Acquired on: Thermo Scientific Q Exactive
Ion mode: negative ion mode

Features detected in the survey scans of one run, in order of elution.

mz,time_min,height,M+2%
265.181,2.50,7.1e4,-
120.045,2.50,6.6e4,-
396.349,2.50,5.3e4,-
339.327,2.50,4.9e4,-
173.118,2.50,4.7e4,-
200.035,2.50,4.5e4,-
158.939,2.50,4.3e4,-
225.062,2.50,4.0e4,-
95.010,2.50,3.9e4,-
443.248,2.51,2.5e5,-
149.009,2.51,2.0e5,-
299.259,2.51,2.0e5,-
314.078,2.51,1.5e5,-
91.022,2.51,1.4e5,-
373.046,2.51,1.4e5,-
343.171,2.51,1.3e5,-
191.108,2.51,1.2e5,-
100.934,2.51,1.1e5,-
284.083,2.51,1.0e5,-
242.176,2.51,7.8e4,-
166.040,2.51,7.8e4,-
99.926,2.51,7.0e4,-
279.164,2.51,5.4e4,-
221.155,2.51,5.3e4,-
127.004,2.51,5.0e4,-
196.025,2.51,5.0e4,-
298.047,2.51,4.6e4,-
234.150,2.51,4.3e4,-
140.986,2.51,4.3e4,-
367.213,2.52,3.6e5,-
473.384,2.52,3.6e5,-
311.296,2.52,3.2e5,-
501.416,2.52,2.5e5,-
208.935,2.52,2.1e5,-
436.245,2.52,1.9e5,-
297.047,2.52,1.6e5,-
487.364,2.52,1.2e5,-
395.244,2.52,1.2e5,-
215.119,2.52,9.1e4,-
479.338,2.52,7.0e4,-
419.602,2.52,6.8e4,-
641.573,2.52,6.7e4,-
248.093,2.52,6.1e4,-
447.064,2.52,6.0e4,-
250.003,2.52,5.9e4,-
104.458,2.52,5.4e4,-
255.197,2.52,5.2e4,-
301.166,2.53,3.4e5,-
467.244,2.53,3.3e5,-
539.252,2.53,2.2e5,-
792.575,2.53,1.8e5,-
257.240,2.53,1.5e5,-
517.202,2.53,1.2e5,-
374.476,2.53,8.2e4,-
299.026,2.53,7.7e4,-
266.151,2.53,7.1e4,-
434.554,2.53,7.0e4,-
225.025,2.53,6.7e4,-
431.337,2.54,2.6e5,-
421.227,2.54,2.6e5,-
179.035,2.54,2.2e5,-
498.274,2.54,2.0e5,-
254.882,2.54,1.7e5,-
613.541,2.54,1.4e5,-
421.309,2.54,1.4e5,-
74.024,2.54,1.0e5,-
240.063,2.54,1.0e5,-
374.014,2.54,9.2e4,-
775.631,2.54,9.1e4,-
448.328,2.54,8.5e4,-
515.204,2.54,8.0e4,-
471.255,2.54,7.9e4,-
410.222,2.55,3.8e5,-
119.947,2.55,1.9e5,-
211.134,2.55,1.8e5,-
252.884,2.55,1.6e5,-
747.600,2.55,1.3e5,-
92.025,2.55,9.7e4,-
216.898,2.55,5.9e4,-
116.921,2.55,5.8e4,-
163.896,2.56,3.5e5,-
457.226,2.56,2.8e5,-
496.239,2.56,1.3e5,-
218.896,2.56,1.2e5,-
524.270,2.56,1.1e5,-
165.894,2.57,3.3e5,-
182.825,2.57,2.3e5,-
372.275,2.57,2.3e5,-
271.228,2.57,2.2e5,-
722.600,2.57,2.1e5,-
269.249,2.57,1.9e5,-
715.609,2.57,1.9e5,-
224.028,2.57,1.8e5,-
253.145,2.57,1.4e5,-
184.823,2.57,1.3e5,-
447.360,2.57,1.3e5,-
100.869,2.57,5.8e4,-
100.737,2.58,3.2e5,-
666.536,2.58,3.0e5,-
400.306,2.58,1.8e5,-
669.164,2.58,1.8e5,-
659.547,2.58,1.8e5,-
415.306,2.58,1.8e5,-
293.179,2.58,1.6e5,-
465.258,2.58,1.4e5,-
412.219,2.58,1.4e5,-
411.225,2.58,9.8e4,-
100.856,2.58,5.6e4,-
94.083,2.58,5.0e4,-
240.059,2.59,2.8e5,-
687.578,2.59,2.7e5,-
283.111,2.59,2.1e5,-
97.450,2.59,1.4e5,-
487.400,2.59,1.3e5,-
764.542,2.59,1.1e5,-
432.341,2.59,5.5e4,-
249.052,2.59,4.7e4,-
108.022,2.59,3.6e4,-
358.305,2.60,2.8e5,-
80.893,2.60,2.6e5,-
326.188,2.60,1.6e5,-
100.986,2.60,1.4e5,-
95.976,2.60,1.1e5,-
241.057,2.61,1.7e5,-
164.035,2.61,1.6e5,-
110.958,2.61,1.3e5,-
407.257,2.61,1.2e5,-
140.986,2.61,1.2e5,-
453.204,2.61,1.1e5,-
119.976,2.61,4.5e4,-
373.261,2.62,2.7e5,-
333.092,2.62,1.6e5,-
192.049,2.62,1.3e5,-
156.001,2.62,1.3e5,-
510.224,2.62,1.0e5,-
375.508,2.62,8.3e4,-
232.979,2.62,8.2e4,-
265.148,2.62,4.0e5,-
214.108,2.62,3.2e5,-
255.363,2.62,3.0e5,-
297.244,2.62,2.8e5,-
347.244,2.62,1.2e5,-
267.091,2.62,1.2e5,-
156.991,2.62,1.0e5,-
122.022,2.62,1.0e5,-
180.827,2.62,1.0e5,-
791.552,2.62,9.8e4,-
763.520,2.62,9.3e4,-
409.254,2.62,4.3e4,-
461.348,2.63,1.7e5,-
413.197,2.63,1.7e5,-
371.281,2.63,1.4e5,-
489.171,2.63,1.2e5,-
92.034,2.63,9.4e4,-
353.200,2.63,4.0e4,-
470.243,2.64,2.4e5,-
389.201,2.64,2.3e5,-
137.987,2.64,1.3e5,-
443.223,2.64,1.2e5,-
224.057,2.64,8.4e4,-
257.237,2.64,7.5e4,-
283.192,2.64,7.4e4,-
449.258,2.64,4.7e4,-
202.051,2.65,4.0e5,-
511.220,2.65,2.3e5,-
333.229,2.65,2.0e5,-
393.269,2.65,1.9e5,-
449.173,2.65,1.1e5,-
127.040,2.65,1.0e5,-
203.083,2.65,9.7e4,-
215.015,2.65,8.7e4,-
459.333,2.65,7.1e4,-
299.027,2.65,7.0e4,-
361.479,2.65,5.9e4,-
168.066,2.65,5.9e4,-
151.948,2.65,5.7e4,-
92.051,2.65,5.6e4,-
163.076,2.66,3.7e5,-
98.025,2.66,1.6e5,-
403.270,2.66,1.6e5,-
487.173,2.66,1.4e5,-
80.894,2.66,1.3e5,-
118.030,2.66,1.3e5,-
227.104,2.66,1.2e5,-
436.273,2.66,9.5e4,-
436.291,2.66,8.2e4,-
156.103,2.66,8.1e4,-
685.544,2.66,7.9e4,-
627.520,2.66,7.3e4,-
212.129,2.66,6.6e4,-
422.230,2.66,6.5e4,-
459.202,2.66,6.2e4,-
279.124,2.66,6.0e4,-
367.253,2.66,5.7e4,-
451.307,2.66,5.6e4,-
255.049,2.66,5.5e4,-
182.989,2.66,5.3e4,-
313.239,2.66,5.1e4,-
421.253,2.66,4.7e4,-
361.042,2.66,4.6e4,-
445.199,2.67,2.1e5,-
145.087,2.67,1.2e5,-
132.082,2.67,1.2e5,-
213.015,2.67,1.2e5,-
363.267,2.67,1.1e5,-
99.926,2.67,1.1e5,-
213.150,2.67,8.9e4,-
166.014,2.67,8.5e4,-
309.174,2.67,8.2e4,-
141.092,2.67,7.7e4,-
177.092,2.67,6.7e4,-
160.040,2.67,6.1e4,-
96.960,2.68,2.5e5,-
130.944,2.68,2.4e5,-
299.259,2.68,1.3e5,-
196.994,2.68,1.1e5,-
137.024,2.68,1.1e5,-
309.102,2.68,1.1e5,-
132.045,2.68,8.7e4,-
199.134,2.68,7.8e4,-
181.992,2.68,7.4e4,-
196.025,2.68,6.7e4,-
165.019,2.68,6.5e4,-
183.005,2.68,6.4e4,-
155.071,2.68,6.2e4,-
210.932,2.68,6.2e4,-
448.174,2.68,6.1e4,-
165.056,2.68,5.7e4,-
199.007,2.68,5.4e4,-
125.097,2.68,5.4e4,-
279.164,2.68,5.1e4,-
132.923,2.68,5.0e4,-
239.129,2.68,4.8e4,-
94.951,2.68,4.7e4,-
113.061,2.68,4.7e4,-
188.951,2.68,4.6e4,-
467.102,2.68,4.6e4,-
248.998,2.68,4.0e4,-
141.056,2.68,3.6e4,-
131.071,2.69,1.4e5,-
200.093,2.69,1.1e5,-
185.082,2.69,1.0e5,-
181.009,2.69,8.8e4,-
138.056,2.69,7.9e4,-
373.296,2.69,7.5e4,-
116.921,2.69,6.7e4,-
99.045,2.69,5.6e4,-
136.016,2.69,4.8e4,-
427.287,2.69,4.7e4,-
156.005,2.69,4.6e4,-
101.024,2.70,2.8e5,-
149.061,2.70,7.1e4,-
105.979,2.70,6.7e4,-
512.223,2.70,5.9e4,-
197.020,2.70,4.7e4,-
140.919,2.71,3.4e5,-
114.936,2.71,1.5e5,-
213.052,2.71,9.1e4,-
181.018,2.71,7.1e4,-
118.918,2.71,6.8e4,-
87.003,2.71,5.6e4,-
155.947,2.71,4.4e4,-
100.946,2.71,4.3e4,-
157.051,2.71,4.1e4,-
246.982,2.71,3.9e4,-
169.098,2.72,4.2e5,-
142.917,2.72,3.6e5,-
142.087,2.72,3.4e5,-
165.041,2.72,3.2e5,-
218.046,2.72,2.5e5,-
182.046,2.72,2.1e5,-
225.062,2.72,1.6e5,-
187.098,2.72,1.1e5,-
107.050,2.72,6.7e4,-
110.025,2.72,5.4e4,-
171.066,2.72,5.2e4,-
217.042,2.72,4.9e4,-
200.986,2.72,4.2e4,-
123.056,2.72,4.0e4,-
177.997,2.72,3.9e4,-
190.051,2.73,4.0e5,-
154.015,2.73,1.7e5,-
131.071,2.73,1.5e5,-
143.991,2.73,5.0e4,-
130.060,2.73,4.9e4,-
285.207,2.73,4.9e4,-
199.098,2.73,4.9e4,-
180.030,2.73,4.6e4,-
155.108,2.73,4.5e4,-
176.986,2.73,4.3e4,-
159.103,2.73,4.2e4,-
144.067,2.73,3.9e4,-
102.056,2.75,4.8e4,-
127.076,2.75,4.5e4,-
315.254,2.75,3.9e4,-
491.359,2.76,2.7e5,-
395.244,2.76,1.4e5,-
336.899,2.76,1.1e5,-
108.022,2.76,6.2e4,-
158.956,2.76,4.0e4,-
106.041,2.77,2.4e5,-
195.033,2.77,8.7e4,-
120.987,2.77,6.4e4,-
183.066,2.77,5.7e4,-
173.957,2.77,5.2e4,-
167.035,2.77,4.2e4,-
91.030,2.77,4.1e4,-
236.953,2.77,3.9e4,-
136.017,2.78,5.3e4,-
176.984,2.78,3.8e4,-
122.033,2.79,3.6e5,-
84.009,2.79,7.3e4,-
121.072,2.79,6.9e4,-
160.954,2.79,3.8e4,-
116.051,2.80,5.4e4,-
217.062,2.81,4.9e4,-
122.025,2.82,7.2e4,-
180.842,2.82,5.4e4,-
188.035,2.82,4.2e4,-
885.550,2.83,3.4e5,14
146.061,2.83,8.2e4,-
514.284,2.83,6.2e4,-
100.004,2.83,6.0e4,-
128.072,2.83,5.9e4,-
155.083,2.83,5.4e4,-
178.844,2.84,6.5e4,-
857.519,2.84,5.6e4,-
235.954,2.85,1.7e5,-
389.533,2.85,6.9e4,-
101.981,2.85,3.7e4,-
94.951,2.87,5.6e4,-
272.883,2.87,4.1e4,-
209.046,2.88,1.0e5,-
339.928,2.88,4.0e4,-
425.276,2.88,3.6e4,-
254.882,2.89,1.6e5,-
357.062,2.89,6.2e4,-
158.127,2.90,5.1e4,-
790.540,2.91,5.8e4,-
365.247,2.92,3.6e5,35
393.278,2.92,2.8e5,33
766.540,2.92,2.0e5,13
327.077,2.92,8.2e4,-
309.102,2.92,6.6e4,-
251.013,2.92,5.7e4,-
206.082,2.92,5.4e4,-
192.067,2.92,4.4e4,-
762.509,2.93,1.6e5,-
738.508,2.93,1.1e5,-
183.041,2.93,5.4e4,-
97.965,2.93,5.1e4,-
764.526,2.93,4.1e4,-
116.004,2.94,4.0e4,-
71.014,2.95,2.0e5,-
70.946,2.95,1.8e5,-
72.943,2.95,1.6e5,-
198.954,2.95,1.5e5,-
140.976,2.95,1.4e5,-
195.976,2.95,1.4e5,-
142.973,2.95,1.2e5,-
193.979,2.95,9.1e4,-
329.923,2.95,8.5e4,-
197.973,2.95,7.5e4,-
92.025,2.95,7.1e4,-
252.942,2.95,6.9e4,-
864.576,2.95,5.9e4,-
87.973,2.95,5.1e4,-
197.958,2.95,4.0e4,-
200.932,2.95,3.9e4,-
330.919,2.96,3.4e5,42
258.921,2.96,2.4e5,-
172.040,2.96,1.6e5,-
138.876,2.96,1.4e5,-
276.978,2.96,1.2e5,-
276.932,2.96,1.1e5,-
242.176,2.96,1.0e5,-
128.999,2.96,9.4e4,-
108.902,2.96,9.0e4,-
868.608,2.96,8.4e4,-
197.808,2.96,8.4e4,-
816.532,2.96,8.2e4,32
132.954,2.96,7.9e4,-
844.563,2.96,7.1e4,-
110.899,2.96,6.5e4,-
130.996,2.96,6.3e4,-
195.811,2.96,6.2e4,-
816.576,2.96,5.9e4,-
257.925,2.96,5.6e4,-
840.533,2.96,5.4e4,-
792.532,2.96,5.2e4,-
278.975,2.96,4.9e4,-
138.890,2.96,4.2e4,-
96.922,2.97,2.7e5,-
115.004,2.97,2.5e5,-
132.900,2.97,2.3e5,-
137.892,2.97,1.6e5,-
88.004,2.97,1.0e5,-
840.576,2.97,9.7e4,-
241.031,2.97,9.3e4,-
300.968,2.97,7.2e4,-
